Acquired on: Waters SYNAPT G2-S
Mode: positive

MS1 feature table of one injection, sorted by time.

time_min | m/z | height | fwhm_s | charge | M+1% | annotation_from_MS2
2.12 | 127.040 | 6.8e3 | 29 | - | - |
2.12 | 162.056 | 6.5e3 | 24 | - | - |
2.12 | 147.044 | 6.5e3 | 45 | - | - |
2.12 | 125.060 | 5.8e3 | 25 | - | - |
2.12 | 137.060 | 5.5e3 | 29 | - | - |
2.12 | 194.081 | 5.1e3 | 32 | - | - |
2.12 | 176.071 | 3.5e3 | 25 | - | - |
2.12 | 425.142 | 3.0e3 | 32 | - | - |
2.12 | 441.171 | 2.3e3 | 37 | - | - |
2.12 | 271.115 | 2.2e3 | 20 | - | - |
2.12 | 283.077 | 2.1e3 | 25 | - | - |
2.12 | 236.091 | 2.0e3 | 42 | - | - |
2.12 | 249.122 | 1.8e3 | 29 | - | - |
2.12 | 223.060 | 1.7e3 | 29 | - | - |
2.12 | 437.106 | 1.7e3 | 20 | - | - |
2.12 | 202.086 | 1.5e3 | 37 | - | - |
2.12 | 208.133 | 1.5e3 | 37 | - | - |
2.18 | 391.099 | 2.3e4 | 37 | 1 | 21 |
2.18 | 197.129 | 1.5e4 | 17 | - | - |
2.18 | 272.093 | 1.3e4 | 20 | - | - |
2.18 | 239.090 | 7.1e3 | 17 | - | - |
2.18 | 237.074 | 4.6e3 | 36 | - | - |
2.18 | 195.064 | 4.5e3 | 20 | - | - |
2.18 | 342.191 | 4.5e3 | 41 | - | - |
2.18 | 109.029 | 3.4e3 | 29 | - | - |
2.18 | 193.049 | 3.3e3 | 29 | - | - |
2.18 | 439.157 | 3.2e3 | 25 | - | - |
2.18 | 250.070 | 2.8e3 | 20 | - | - |
2.18 | 252.086 | 2.6e3 | 33 | - | - |
2.18 | 327.141 | 2.5e3 | 22 | - | - |
2.18 | 211.095 | 2.3e3 | 20 | - | - |
2.18 | 357.116 | 2.1e3 | 24 | - | - |
2.18 | 181.086 | 2.0e3 | 49 | - | - |
2.18 | 379.100 | 1.8e3 | 20 | - | - |
2.18 | 276.086 | 1.8e3 | 32 | - | - |
2.18 | 278.102 | 1.7e3 | 32 | - | - |
2.18 | 205.049 | 1.5e3 | 25 | - | - |
2.26 | 385.147 | 3.0e4 | 13 | 1 | 22 |
2.26 | 245.092 | 9.7e3 | 17 | - | - |
2.26 | 429.208 | 7.2e3 | 24 | - | - |
2.26 | 381.115 | 6.9e3 | 17 | 1 | 34 |
2.26 | 263.139 | 5.3e3 | 29 | - | - |
2.26 | 225.074 | 4.6e3 | 20 | - | - |
2.26 | 235.058 | 3.8e3 | 20 | - | - |
2.26 | 225.124 | 3.4e3 | 32 | - | - |
2.26 | 227.139 | 3.3e3 | 32 | - | - |
2.26 | 209.116 | 3.2e3 | 17 | - | - |
2.26 | 227.125 | 2.7e3 | 41 | - | - |
2.26 | 311.146 | 2.4e3 | 29 | - | - |
2.26 | 409.111 | 2.2e3 | 17 | - | - |
2.26 | 309.131 | 2.2e3 | 33 | - | - |
2.26 | 119.050 | 2.0e3 | 44 | - | - |
2.26 | 133.102 | 1.9e3 | 45 | - | - |
2.26 | 285.130 | 1.8e3 | 20 | - | - |
2.26 | 325.125 | 1.8e3 | 25 | - | - |
2.26 | 121.102 | 1.7e3 | 40 | - | - |
2.26 | 407.095 | 1.7e3 | 33 | - | - |
2.26 | 249.074 | 1.6e3 | 37 | - | - |
2.26 | 119.086 | 1.5e3 | 66 | - | - |
2.32 | 265.116 | 1.0e5 | 15 | - | - | C13H16N2O4 [M+H]+
2.32 | 266.139 | 6.9e4 | 32 | - | - |
2.32 | 243.134 | 4.4e4 | 20 | - | - |
2.32 | 330.191 | 2.1e4 | 12 | - | - |
2.32 | 383.130 | 1.6e4 | 20 | 1 | 19 |
2.32 | 401.141 | 1.2e4 | 17 | - | - |
2.32 | 263.103 | 1.2e4 | 24 | - | - |
2.32 | 130.066 | 1.2e4 | 17 | - | - |
2.32 | 207.065 | 9.2e3 | 17 | - | - |
2.32 | 226.108 | 8.3e3 | 24 | - | - |
2.32 | 220.061 | 6.4e3 | 22 | - | - |
2.32 | 158.061 | 4.3e3 | 17 | - | - |
2.32 | 207.100 | 3.9e3 | 20 | - | - |
2.32 | 219.063 | 3.0e3 | 41 | - | - |
2.32 | 179.070 | 2.8e3 | 36 | - | - |
2.32 | 167.107 | 2.1e3 | 20 | - | - |
2.32 | 313.126 | 2.1e3 | 37 | - | - |
2.32 | 183.065 | 1.8e3 | 54 | - | - |
2.32 | 253.105 | 1.6e3 | 49 | - | - |
2.40 | 118.066 | 4.0e5 | 15 | - | - |
2.40 | 202.048 | 2.9e5 | 12 | - | - |
2.40 | 287.100 | 2.7e5 | 24 | - | - |
2.40 | 177.055 | 3.9e4 | 15 | 1 | 11 |
2.40 | 123.044 | 2.7e4 | 15 | - | - |
2.40 | 130.050 | 2.3e4 | 15 | 1 | 7 |
2.40 | 274.068 | 2.2e4 | 24 | - | - |
2.40 | 145.029 | 1.9e4 | 15 | - | - |
2.40 | 164.071 | 1.5e4 | 20 | - | - |
2.40 | 397.109 | 1.4e4 | 12 | - | - |
2.40 | 340.176 | 1.2e4 | 20 | - | - |
2.40 | 180.066 | 1.1e4 | 15 | - | - |
2.40 | 152.071 | 9.9e3 | 20 | - | - |
2.40 | 186.054 | 8.0e3 | 15 | - | - |
2.40 | 270.074 | 8.0e3 | 12 | - | - |
2.40 | 393.079 | 7.7e3 | 29 | - | - |
2.40 | 117.034 | 5.6e3 | 20 | - | - |
2.40 | 323.068 | 4.8e3 | 20 | - | - |
2.40 | 350.085 | 4.4e3 | 24 | - | - |
2.40 | 427.157 | 4.2e3 | 29 | - | - |
2.40 | 149.060 | 4.2e3 | 32 | - | - |
2.40 | 147.078 | 4.0e3 | 25 | - | - |
2.40 | 289.105 | 3.9e3 | 12 | - | - |
2.40 | 425.178 | 3.7e3 | 29 | 1 | 25 |
2.40 | 293.100 | 3.7e3 | 20 | - | - |
2.40 | 136.076 | 3.7e3 | 20 | - | - |
2.40 | 129.067 | 3.6e3 | 20 | - | - |
2.40 | 467.188 | 3.1e3 | 15 | - | - |
2.46 | 221.079 | 8.4e3 | 17 | - | - |
2.46 | 316.121 | 5.7e3 | 37 | - | - |
2.46 | 210.113 | 5.4e3 | 49 | - | - |
2.46 | 105.070 | 4.3e3 | 20 | - | - |
2.46 | 267.121 | 3.6e3 | 32 | - | - |
2.46 | 197.117 | 2.4e3 | 25 | - | - |
2.46 | 395.130 | 2.3e3 | 17 | - | - |
2.46 | 209.079 | 2.2e3 | 45 | - | - |
2.46 | 332.076 | 1.8e3 | 17 | - | - |
2.46 | 419.093 | 1.7e3 | 20 | - | - |
2.46 | 269.136 | 1.6e3 | 37 | - | - |
2.52 | 146.060 | 1.3e4 | 15 | - | - |
2.52 | 326.196 | 3.4e3 | 20 | - | - |
2.52 | 435.090 | 2.0e3 | 12 | - | - |
2.52 | 316.211 | 1.5e3 | 29 | - | - |
2.59 | 302.196 | 1.6e4 | 17 | 1 | 19 |
2.59 | 162.055 | 7.4e3 | 32 | - | - |
2.59 | 367.136 | 3.0e3 | 17 | - | - |
2.59 | 427.193 | 2.7e3 | 20 | - | - |
2.59 | 273.094 | 2.4e3 | 20 | - | - |
2.65 | 225.110 | 1.0e5 | 17 | - | - |
2.65 | 135.045 | 2.9e4 | 17 | - | - |
2.65 | 149.097 | 7.0e3 | 17 | - | - |
2.65 | 205.086 | 3.7e3 | 17 | - | - |
2.65 | 107.049 | 3.1e3 | 17 | - | - |
2.65 | 260.186 | 2.9e3 | 12 | - | - |
2.65 | 443.190 | 2.8e3 | 20 | - | - |
2.65 | 230.081 | 2.5e3 | 32 | - | - |
2.65 | 107.086 | 1.9e3 | 17 | - | - |
2.65 | 263.089 | 1.7e3 | 42 | - | - |
2.65 | 393.113 | 1.7e3 | 45 | - | - |
2.73 | 211.144 | 2.4e4 | 21 | - | - |
2.73 | 288.085 | 1.4e4 | 25 | - | - |
2.73 | 374.085 | 8.3e3 | 24 | - | - |
2.73 | 328.212 | 7.6e3 | 17 | - | - |
2.73 | 369.151 | 4.0e3 | 17 | - | - |
2.73 | 425.141 | 3.8e3 | 37 | - | - |
2.73 | 170.060 | 2.1e3 | 21 | - | - |
2.79 | 235.169 | 9.4e3 | 12 | - | - |
2.79 | 451.193 | 8.1e3 | 12 | - | - |
2.79 | 177.128 | 3.4e3 | 17 | - | - |
2.79 | 423.161 | 3.3e3 | 44 | - | - |
2.79 | 429.212 | 3.0e3 | 33 | - | - |
2.79 | 365.120 | 2.2e3 | 37 | - | - |
2.79 | 251.126 | 2.1e3 | 25 | - | - |
2.79 | 319.126 | 2.1e3 | 24 | - | - |
2.79 | 411.201 | 1.8e3 | 24 | - | - |
2.87 | 199.022 | 7.5e3 | 15 | - | - |
2.87 | 148.077 | 7.2e3 | 20 | - | - |
2.87 | 109.065 | 3.4e3 | 15 | - | - |
2.87 | 105.034 | 2.7e3 | 15 | - | - |
2.87 | 193.086 | 2.1e3 | 20 | - | - |
2.93 | 285.185 | 9.0e3 | 28 | - | - |
2.93 | 249.111 | 4.3e3 | 20 | - | - |
2.93 | 265.105 | 4.1e3 | 20 | - | - |
2.93 | 191.071 | 3.7e3 | 20 | - | - |
2.93 | 249.074 | 2.8e3 | 20 | - | - |
2.93 | 167.071 | 2.3e3 | 20 | - | - |
2.93 | 307.116 | 2.2e3 | 17 | - | - |
2.99 | 344.207 | 2.6e4 | 15 | - | - |
2.99 | 397.111 | 1.2e4 | 17 | - | - |
2.99 | 221.079 | 6.8e3 | 15 | - | - |
2.99 | 235.096 | 2.8e3 | 15 | - | - |
2.99 | 135.081 | 1.7e3 | 69 | - | - |
3.07 | 399.125 | 9.5e3 | 20 | - | - |
3.07 | 279.132 | 8.0e3 | 12 | - | - |
3.07 | 321.150 | 6.1e3 | 16 | - | - |
3.07 | 223.095 | 4.5e3 | 25 | - | - |
3.07 | 407.094 | 1.9e3 | 20 | - | - |
3.07 | 427.193 | 1.8e3 | 16 | - | - |
3.07 | 471.218 | 1.8e3 | 16 | - | - |
3.07 | 217.159 | 1.7e3 | 36 | - | - |
3.13 | 209.079 | 5.2e3 | 16 | - | - |
3.13 | 239.090 | 2.1e3 | 32 | - | - |
3.13 | 197.081 | 1.7e3 | 28 | - | - |
3.20 | 291.131 | 2.2e3 | 16 | - | - |
3.20 | 361.147 | 1.7e3 | 20 | - | - |
3.20 | 323.157 | 1.5e3 | 28 | - | - |
3.26 | 191.071 | 3.3e4 | 16 | - | - |
3.26 | 163.076 | 4.2e3 | 16 | - | - |
3.26 | 449.178 | 3.1e3 | 28 | - | - |
3.26 | 209.116 | 2.4e3 | 20 | - | - |
3.26 | 235.059 | 1.8e3 | 20 | - | - |
3.34 | 463.156 | 7.6e3 | 15 | - | - |
3.34 | 387.162 | 6.8e3 | 20 | - | - |
3.34 | 247.133 | 3.2e3 | 23 | - | - |
3.34 | 120.081 | 2.3e3 | 28 | - | - |
3.34 | 311.148 | 2.0e3 | 25 | - | - |
3.34 | 309.132 | 1.5e3 | 20 | - | - |
3.40 | 345.151 | 1.4e4 | 20 | 1 | 15 |
3.40 | 330.227 | 8.8e3 | 25 | - | - |
3.40 | 273.167 | 2.0e3 | 16 | - | - |
3.40 | 188.071 | 1.9e3 | 20 | - | - |
3.40 | 327.104 | 1.5e3 | 15 | - | - |
3.46 | 284.185 | 1.1e4 | 12 | - | - |
3.46 | 473.198 | 1.9e3 | 23 | - | - |
3.46 | 229.142 | 1.6e3 | 28 | - | - |
3.54 | 135.045 | 7.9e3 | 28 | - | - |
3.54 | 221.079 | 5.6e3 | 13 | - | - |
3.54 | 181.087 | 4.3e3 | 13 | - | - |
3.54 | 203.070 | 3.0e3 | 16 | - | - |
3.54 | 135.081 | 2.5e3 | 16 | - | - |
3.54 | 381.116 | 2.0e3 | 36 | - | - |
3.54 | 287.146 | 1.9e3 | 28 | - | - |
3.54 | 107.050 | 1.5e3 | 28 | - | - |
3.59 | 346.223 | 9.1e3 | 20 | - | - |
3.59 | 411.199 | 3.7e3 | 16 | - | - |
3.59 | 293.146 | 2.9e3 | 28 | - | - |
3.67 | 425.141 | 4.7e3 | 25 | - | - |
3.67 | 130.051 | 2.5e3 | 16 | - | - |
3.67 | 332.243 | 2.3e3 | 28 | - | - |
3.67 | 462.233 | 2.1e3 | 31 | - | - |
3.67 | 191.108 | 1.5e3 | 16 | - | - |
3.73 | 170.061 | 4.3e4 | 16 | - | - |
3.73 | 385.147 | 4.6e3 | 28 | 1 | 19 |
3.73 | 115.055 | 2.0e3 | 16 | - | - |
3.81 | 483.147 | 1.5e4 | 12 | 1 | 24 |
3.81 | 267.122 | 8.6e3 | 15 | - | - |
3.81 | 130.066 | 4.5e3 | 12 | - | - |
3.81 | 307.116 | 2.6e3 | 15 | - | - |
3.81 | 328.212 | 1.5e3 | 33 | - | - |
3.87 | 207.101 | 2.8e3 | 16 | 1 | 16 |
3.87 | 497.126 | 2.5e3 | 16 | - | - |
3.87 | 203.070 | 1.8e3 | 20 | - | - |
3.92 | 131.050 | 3.5e4 | 12 | - | - |
3.92 | 383.131 | 2.7e4 | 15 | 1 | 19 |
3.92 | 481.131 | 5.6e3 | 15 | - | - |
3.92 | 118.066 | 3.0e3 | 23 | - | - |
3.92 | 165.055 | 2.8e3 | 28 | - | - |
3.92 | 223.097 | 2.2e3 | 15 | - | - |
4.00 | 185.115 | 1.1e4 | 16 | - | - |
4.00 | 233.117 | 2.0e3 | 16 | - | - |
4.00 | 241.069 | 2.0e3 | 16 | - | - |
4.00 | 425.146 | 1.7e3 | 40 | - | - |
4.00 | 137.060 | 1.6e3 | 20 | - | - |
4.06 | 199.181 | 2.7e3 | 20 | - | - |
4.06 | 425.143 | 2.3e3 | 28 | - | - |
4.06 | 481.217 | 1.5e3 | 12 | - | - |
4.19 | 265.105 | 1.8e3 | 31 | - | - |
4.27 | 211.094 | 4.0e3 | 23 | - | - |
4.27 | 161.060 | 3.8e3 | 23 | - | - |
4.27 | 391.134 | 2.7e3 | 15 | - | - |
4.39 | 837.759 | 1.8e3 | 12 | - | - |
4.47 | 130.066 | 4.4e4 | 12 | - | - | C9H8N+
4.47 | 257.190 | 1.0e4 | 12 | - | - |
4.47 | 285.185 | 8.9e3 | 16 | 1 | 16 |
4.47 | 315.129 | 6.9e3 | 16 | - | - |
4.47 | 328.212 | 5.4e3 | 16 | - | - |
4.47 | 239.179 | 4.9e3 | 25 | - | - |
4.47 | 473.200 | 1.8e3 | 36 | - | - |
4.47 | 267.121 | 1.7e3 | 28 | - | - |
4.47 | 265.122 | 1.6e3 | 16 | - | - |
4.52 | 369.152 | 8.6e5 | 16 | 1 | 14 |
4.52 | 293.147 | 1.9e5 | 16 | 1 | 14 |
4.52 | 271.165 | 6.9e4 | 13 | - | - |
4.52 | 311.149 | 6.7e4 | 23 | 1 | 16 |
4.52 | 385.123 | 2.6e4 | 23 | - | - |
4.52 | 391.134 | 2.2e4 | 16 | - | - |
4.52 | 193.062 | 2.2e4 | 23 | - | - |
4.52 | 135.117 | 2.0e4 | 16 | - | - |
4.52 | 265.143 | 2.0e4 | 16 | - | - |
4.52 | 184.057 | 1.5e4 | 23 | 2 | 15 |
4.52 | 130.050 | 1.5e4 | 13 | - | - |
4.52 | 107.086 | 1.4e4 | 16 | - | - |
4.52 | 193.121 | 1.3e4 | 16 | - | - |
4.52 | 153.128 | 1.1e4 | 28 | - | - |
4.52 | 254.139 | 1.0e4 | 13 | - | - |
4.52 | 247.133 | 9.9e3 | 25 | - | - |
4.52 | 129.067 | 7.9e3 | 13 | - | - |
4.52 | 275.128 | 7.3e3 | 16 | - | - |
4.52 | 431.123 | 6.4e3 | 23 | - | - |
4.52 | 125.097 | 5.3e3 | 16 | - | - |
4.52 | 401.087 | 4.1e3 | 28 | - | - |
4.52 | 172.976 | 4.0e3 | 16 | - | - |
4.52 | 202.068 | 3.3e3 | 20 | - | - |
4.52 | 231.138 | 3.3e3 | 28 | - | - |
4.52 | 249.148 | 3.0e3 | 28 | - | - |
4.52 | 105.070 | 2.9e3 | 16 | - | - |
4.52 | 118.065 | 2.7e3 | 21 | - | - |
4.52 | 141.019 | 2.5e3 | 23 | - | - |
4.52 | 263.068 | 2.3e3 | 31 | - | - |
4.52 | 310.087 | 2.3e3 | 12 | - | - |
4.52 | 219.138 | 2.2e3 | 28 | - | - |
4.52 | 123.081 | 2.0e3 | 25 | - | - |
4.52 | 409.183 | 2.0e3 | 16 | - | - |
4.52 | 159.117 | 2.0e3 | 16 | - | - |
4.52 | 223.133 | 1.9e3 | 35 | - | - |
4.52 | 201.127 | 1.8e3 | 31 | - | - |
4.52 | 199.021 | 1.8e3 | 16 | - | - |
4.52 | 276.120 | 1.7e3 | 13 | - | - |
4.52 | 145.102 | 1.6e3 | 40 | - | - |
4.52 | 163.113 | 1.6e3 | 12 | - | - |
4.52 | 133.102 | 1.6e3 | 16 | - | - |
4.52 | 128.063 | 1.5e3 | 16 | - | - |
4.60 | 429.173 | 3.7e4 | 21 | 1 | 20 | C18H30NaO10+
4.60 | 149.133 | 3.0e3 | 16 | - | - |
4.60 | 253.141 | 2.5e3 | 31 | - | - |
4.80 | 369.152 | 2.2e5 | 12 | - | - |
4.80 | 391.134 | 1.4e4 | 12 | - | - |
4.80 | 311.149 | 1.3e4 | 12 | - | - |
4.80 | 184.057 | 6.5e3 | 12 | - | - |
4.80 | 135.117 | 4.8e3 | 16 | - | - |
4.80 | 265.144 | 4.7e3 | 20 | - | - |
4.80 | 431.122 | 4.6e3 | 15 | - | - |
4.80 | 193.120 | 4.0e3 | 20 | - | - |
4.80 | 285.185 | 3.7e3 | 12 | - | - |
4.80 | 107.086 | 3.6e3 | 20 | - | - |
4.80 | 286.201 | 2.0e3 | 20 | - | - |
4.85 | 328.212 | 2.3e3 | 12 | - | - |
4.85 | 333.132 | 2.2e3 | 16 | - | - |
4.99 | 121.065 | 1.5e3 | 13 | - | - |
5.07 | 330.228 | 4.1e4 | 13 | - | - |
5.07 | 457.205 | 1.5e3 | 33 | - | - |
5.13 | 369.152 | 1.3e4 | 13 | - | - |
5.13 | 267.121 | 9.6e3 | 12 | - | - |
5.13 | 449.178 | 7.8e3 | 23 | - | - |
5.13 | 209.117 | 3.3e3 | 20 | - | - |
5.13 | 151.076 | 2.1e3 | 24 | - | - |
5.13 | 203.071 | 1.6e3 | 24 | - | - |
5.20 | 195.912 | 4.1e3 | 168 | - | - |
5.26 | 303.086 | 4.3e3 | 23 | - | - |
5.26 | 190.934 | 2.1e3 | 168 | - | - |
5.26 | 268.910 | 2.0e3 | 92 | 1 | 22 |
5.32 | 137.988 | 3.3e3 | 233 | - | - |
5.45 | 286.202 | 5.9e5 | 23 | 1 | 13 |
5.45 | 407.164 | 2.8e3 | 16 | - | - |
5.45 | 308.184 | 2.8e3 | 28 | - | - |
5.45 | 249.109 | 2.2e3 | 16 | - | - |
5.53 | 281.117 | 6.6e3 | 16 | - | - | C18H17O3+
5.53 | 133.066 | 2.1e3 | 24 | - | - |
5.59 | 463.157 | 3.9e4 | 20 | 1 | 21 |
5.59 | 151.076 | 1.4e4 | 20 | - | - |
5.59 | 247.133 | 5.6e3 | 20 | - | - |
5.59 | 265.143 | 2.2e3 | 23 | - | - |
5.67 | 180.103 | 2.5e3 | 20 | - | - |
5.78 | 345.189 | 1.8e3 | 23 | - | - |
5.86 | 286.201 | 9.4e3 | 16 | - | - |
5.86 | 247.096 | 2.1e3 | 16 | - | - |
5.86 | 125.096 | 1.8e3 | 23 | - | - |
5.86 | 486.234 | 1.7e3 | 23 | - | - |
5.92 | 369.152 | 3.7e3 | 25 | - | - |
6.00 | 377.207 | 1.0e5 | 17 | - | - | Enalapril, C20H28N2O5 [M+H]+
6.00 | 565.261 | 3.3e4 | 17 | 1 | 31 |
6.00 | 288.217 | 9.2e3 | 17 | - | - |
6.00 | 469.204 | 8.0e3 | 24 | - | - |
6.00 | 234.149 | 7.4e3 | 12 | - | - |
6.00 | 285.185 | 6.9e3 | 21 | - | - |
6.00 | 301.216 | 6.2e3 | 28 | - | - |
6.00 | 303.170 | 3.3e3 | 12 | - | - |
6.00 | 239.179 | 3.3e3 | 40 | - | - |
6.00 | 379.212 | 2.9e3 | 28 | - | - |
6.00 | 389.230 | 2.0e3 | 28 | - | - |
6.00 | 159.117 | 2.0e3 | 49 | - | - |
6.00 | 341.121 | 1.8e3 | 28 | - | - |
6.00 | 451.156 | 1.7e3 | 24 | - | - |
6.06 | 330.227 | 6.4e4 | 20 | 1 | 27 |
6.06 | 481.217 | 5.2e4 | 33 | 1 | 25 |
6.06 | 287.126 | 1.8e4 | 28 | - | - |
6.06 | 180.102 | 9.3e3 | 17 | 1 | 12 |
6.06 | 151.076 | 7.8e3 | 17 | - | - |
6.06 | 305.186 | 7.1e3 | 20 | - | - |
6.06 | 247.133 | 7.0e3 | 17 | - | - |
6.06 | 229.123 | 4.9e3 | 17 | - | - |
6.06 | 165.091 | 4.6e3 | 17 | - | - |
6.06 | 201.128 | 2.7e3 | 28 | - | - |
6.06 | 187.112 | 2.4e3 | 24 | - | - |
6.06 | 293.137 | 2.4e3 | 28 | - | - |
6.06 | 372.237 | 2.2e3 | 13 | - | - |
6.06 | 709.324 | 1.9e3 | 20 | - | - |
6.06 | 295.152 | 1.7e3 | 69 | - | - |
6.14 | 313.220 | 9.3e4 | 24 | - | - |
6.14 | 253.143 | 1.1e4 | 15 | - | - |
6.14 | 275.126 | 4.7e3 | 15 | - | - |
6.14 | 334.199 | 4.5e3 | 15 | - | - |
6.14 | 123.117 | 2.7e3 | 15 | - | - |
6.14 | 411.198 | 1.6e3 | 25 | - | - |
6.20 | 310.201 | 6.6e5 | 25 | 1 | 17 |
6.20 | 347.222 | 4.2e4 | 12 | - | - |
6.20 | 503.199 | 2.2e4 | 28 | 1 | 28 |
6.20 | 145.065 | 2.0e4 | 12 | - | - |
6.20 | 251.128 | 1.7e4 | 25 | 1 | 15 |
6.20 | 273.110 | 9.6e3 | 28 | - | - |
6.20 | 332.184 | 7.9e3 | 25 | - | - |
6.20 | 271.205 | 5.7e3 | 32 | - | - |
6.20 | 507.258 | 4.8e3 | 28 | - | - |
6.20 | 115.055 | 4.7e3 | 17 | - | - |
6.20 | 455.189 | 3.9e3 | 25 | 1 | 18 |
6.20 | 317.211 | 3.7e3 | 12 | - | - |
6.20 | 247.094 | 3.7e3 | 17 | - | - |
6.20 | 163.076 | 3.4e3 | 24 | - | - |
6.20 | 471.219 | 3.0e3 | 25 | - | - |
6.20 | 299.201 | 2.8e3 | 20 | - | - |
6.20 | 203.071 | 2.7e3 | 37 | - | - |
6.20 | 119.086 | 2.7e3 | 20 | - | - |
